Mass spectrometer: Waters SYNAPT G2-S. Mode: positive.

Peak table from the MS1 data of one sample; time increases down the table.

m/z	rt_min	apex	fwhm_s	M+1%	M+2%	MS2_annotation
291.070	6.41	3.2e5	17	10	-
559.149	6.41	1.4e5	17	22	-	C20H24N8NaO10+
159.028	6.41	1.1e5	17	6	-
504.270	6.41	8.1e4	35	29	12
175.002	6.41	7.4e4	17	5	7
119.035	6.41	6.0e4	17	-	-
110.035	6.41	4.9e4	17	-	-
488.297	6.41	3.6e4	35	31	5
633.354	6.41	1.5e4	21	-	-
305.161	6.49	1.3e4	16	-	-
430.294	6.56	1.2e5	21	26	4	C26H40NO4+
232.155	6.56	9.2e4	21	12	-
120.081	6.70	2.8e5	17	8	-	C8H10N+
337.252	6.70	2.1e5	17	23	2
536.242	6.70	1.1e5	17	27	15
554.253	6.70	9.1e4	17	28	16
319.242	6.70	6.2e4	21	24	-
520.268	6.70	4.7e4	17	27	-
103.055	6.70	3.9e4	17	-	-
558.225	6.70	3.4e4	17	27	15
574.198	6.70	3.2e4	17	26	23
465.283	6.70	2.1e4	17	-	-
553.292	6.70	2.1e4	30	32	-
442.294	6.70	2.0e4	17	30	-
498.286	6.70	2.0e4	21	34	-
642.151	6.70	1.6e4	21	66	79
462.266	6.76	1.9e6	17	27	10
480.276	6.76	3.5e5	21	26	8
595.347	6.76	2.8e5	17	34	16
180.102	6.76	8.8e4	17	13	-
303.170	6.76	2.9e4	17	18	-
209.133	6.76	2.9e4	17	18	-
470.263	6.76	2.7e4	17	29	-
555.306	6.76	2.3e4	25	34	-
465.265	6.76	1.8e4	14	-	-
227.143	6.76	1.6e4	17	-	-
188.071	6.84	2.6e5	17	11	-
146.060	6.84	1.7e5	17	9	-
118.065	6.84	5.9e4	22	8	-
144.081	6.84	5.2e4	17	-	-
431.096	6.84	4.2e4	12	22	-
255.065	6.84	4.2e4	12	-	-
761.300	6.84	2.7e4	14	40	-
475.170	6.84	2.5e4	17	25	-
633.302	6.84	2.5e4	26	32	-
170.060	6.84	2.3e4	14	-	-
159.092	6.84	1.6e4	14	-	-
158.118	6.90	6.8e5	17	-	-
456.331	6.90	2.1e4	26	30	-
420.134	6.90	1.5e4	30	17	-
382.179	6.90	1.3e4	26	23	-
307.043	7.05	5.6e5	17	10	7
175.002	7.05	3.3e4	25	6	8
196.073	7.05	2.3e4	25	22	10
593.331	7.11	2.9e5	21	34	-
244.079	7.11	1.4e5	16	8	-
246.181	7.11	4.2e4	25	-	-
276.180	7.11	2.8e4	16	-	-
138.054	7.11	2.2e4	12	-	-
534.293	7.11	1.9e4	21	33	9
260.052	7.11	1.4e4	12	-	-
355.263	7.19	3.9e5	14	22	-
153.041	7.19	8.8e4	17	5	-
373.273	7.19	7.6e4	14	-	-
430.315	7.19	4.5e4	21	26	-
136.014	7.19	2.8e4	14	-	-
631.286	7.19	2.5e4	21	35	-
549.187	7.19	2.2e4	14	-	-
144.102	7.26	8.4e5	17	-	-
182.058	7.26	2.8e5	14	7	-
166.084	7.26	1.2e5	17	-	-
591.315	7.26	5.1e4	17	36	-
428.299	7.26	1.6e4	12	-	-
283.162	7.34	2.9e4	13	13	-
118.087	7.40	7.6e5	17	5	1
156.042	7.40	2.8e5	17	-	-
140.068	7.40	2.1e5	17	5	1
218.139	7.40	4.4e4	17	13	-
112.053	7.40	2.7e4	12	-	-
158.041	7.40	1.9e4	12	-	-
258.150	7.40	1.8e4	12	-	-
355.263	7.48	1.5e5	16	23	-
565.161	7.48	1.7e4	12	-	-
549.187	7.48	1.4e4	16	-	-
357.278	7.54	4.9e4	17	23	-
593.307	7.54	2.3e4	17	34	-
577.333	7.54	1.3e4	20	37	-
167.049	7.60	3.8e4	12	-	-
104.107	7.68	2.0e5	17	6	-
229.155	7.88	1.5e4	29	-	-
200.122	7.88	1.5e4	17	14	-
773.075	7.96	8.1e4	12	-	-
126.022	7.96	6.5e4	16	4	5
634.313	7.96	4.4e4	16	34	-
414.001	7.96	2.4e4	16	-	-
288.986	7.96	1.4e4	16	-	-
444.162	8.02	2.0e4	17	18	-
262.165	8.08	1.1e5	12	13	-
138.055	8.16	1.3e5	17	8	-
144.048	8.16	9.7e4	13	-	-
122.072	8.16	8.7e4	17	7	-
120.102	8.16	5.1e4	17	-	-
265.112	8.16	2.7e4	17	12	-	Thiamine, C12H17N4OS [M]+
102.092	8.16	2.2e4	17	-	-
204.123	8.22	3.6e5	12	9	-
145.050	8.22	3.8e4	17	-	-
607.286	8.22	1.6e4	17	33	-
201.934	8.22	1.6e4	29	-	-
609.301	8.31	2.6e5	14	-	-
593.328	8.31	9.0e4	14	31	-
136.076	8.31	6.2e4	17	-	-
355.263	8.31	5.6e4	14	25	-
119.049	8.31	5.2e4	17	9	-
123.044	8.31	3.3e4	17	-	-
147.044	8.31	3.1e4	17	-	-
611.303	8.31	3.0e4	14	-	-
165.055	8.31	2.3e4	17	-	-
401.249	8.31	1.9e4	14	-	-
373.273	8.31	1.5e4	14	-	-
521.176	8.37	1.1e5	17	25	11
357.249	8.37	5.4e4	30	20	-
500.248	8.37	3.0e4	17	-	-	C24H38NO10+
307.190	8.37	1.8e4	17	-	-
322.187	8.37	1.6e4	12	-	-
289.179	8.37	1.3e4	17	-	-
171.149	8.45	1.4e5	16	9	-
188.176	8.45	1.0e5	16	11	-
100.076	8.45	7.1e4	16	-	-
126.022	8.45	4.9e4	16	-	-
414.000	8.45	2.2e4	21	-	-
288.985	8.45	1.4e4	16	-	-
811.030	8.45	1.3e4	16	24	38
276.144	8.51	1.4e5	17	12	-
773.075	8.51	7.3e4	21	19	28
258.134	8.51	6.3e4	21	13	-
530.251	8.51	5.6e4	12	-	-
230.139	8.51	4.6e4	21	17	-
316.136	8.51	3.3e4	30	14	-
332.111	8.51	3.2e4	17	11	-
568.208	8.51	2.5e4	12	-	-
402.125	8.51	2.1e4	17	-	-
302.218	8.51	1.8e4	12	-	-
552.236	8.51	1.4e4	17	54	-
427.139	8.57	2.6e5	12	-	-	C16H23N6O6S+
211.069	8.57	1.9e5	12	-	-
136.062	8.57	8.4e4	12	-	-
110.071	8.57	4.1e4	12	-	-
156.077	8.57	2.1e4	16	-	-
144.066	8.57	1.8e4	21	-	-
258.181	8.57	1.8e4	16	-	-
248.150	8.66	1.7e6	17	10	1
323.038	8.66	1.1e6	14	-	-
189.076	8.66	7.2e4	14	-	-
276.090	8.66	5.2e4	14	-	-
348.169	8.66	5.1e4	14	-	-
455.165	8.66	4.7e4	12	-	-
294.100	8.66	3.2e4	14	-	-
407.228	8.66	1.8e4	17	-	-
253.117	8.66	1.4e4	26	-	-
346.046	8.66	1.3e4	21	-	-
203.053	8.72	6.3e4	21	-	-
389.131	8.72	6.1e4	14	-	-
379.120	8.72	4.9e4	17	-	-
460.168	8.72	3.0e4	17	-	-
395.094	8.72	2.4e4	17	-	-
263.074	8.72	1.7e4	17	-	-
610.358	8.72	1.6e4	17	-	-
380.095	8.80	2.5e5	17	11	10
364.121	8.80	1.7e5	17	13	-	C12H23NNaO10+
262.128	8.80	1.6e5	14	-	-
216.123	8.80	5.6e4	14	-	-
277.090	8.80	5.5e4	17	-	-
202.069	8.80	3.8e4	17	-	-
143.032	8.80	2.1e4	12	-	-
307.043	8.80	1.8e4	59	-	-
795.363	8.87	2.1e5	30	-	-
204.134	8.87	4.8e4	21	-	-
157.097	8.87	4.4e4	21	-	-
288.203	8.87	3.6e4	21	-	-
186.106	9.01	2.0e6	17	8	3
230.096	9.01	9.1e5	17	9	4	C9H16N3O2S+
457.167	9.01	5.3e5	17	20	-
268.051	9.01	3.6e5	21	-	-
127.033	9.01	3.3e5	17	-	-
495.123	9.01	1.5e5	21	23	-
252.078	9.01	1.1e5	17	-	-
184.090	9.01	8.7e4	21	-	-
479.149	9.01	6.1e4	17	-	-
176.128	9.01	6.0e4	12	-	-
297.144	9.01	5.9e4	17	-	-
164.989	9.01	5.4e4	21	-	-
310.115	9.01	4.9e4	17	-	-
326.110	9.01	4.5e4	26	-	-
398.094	9.01	4.2e4	17	-	-
185.097	9.01	3.5e4	16	-	-
354.105	9.01	1.8e4	17	-	-
436.050	9.01	1.4e4	16	-	-
229.087	9.01	1.3e4	16	-	-
245.161	9.07	3.1e4	12	-	-
773.380	9.07	1.9e4	16	-	-
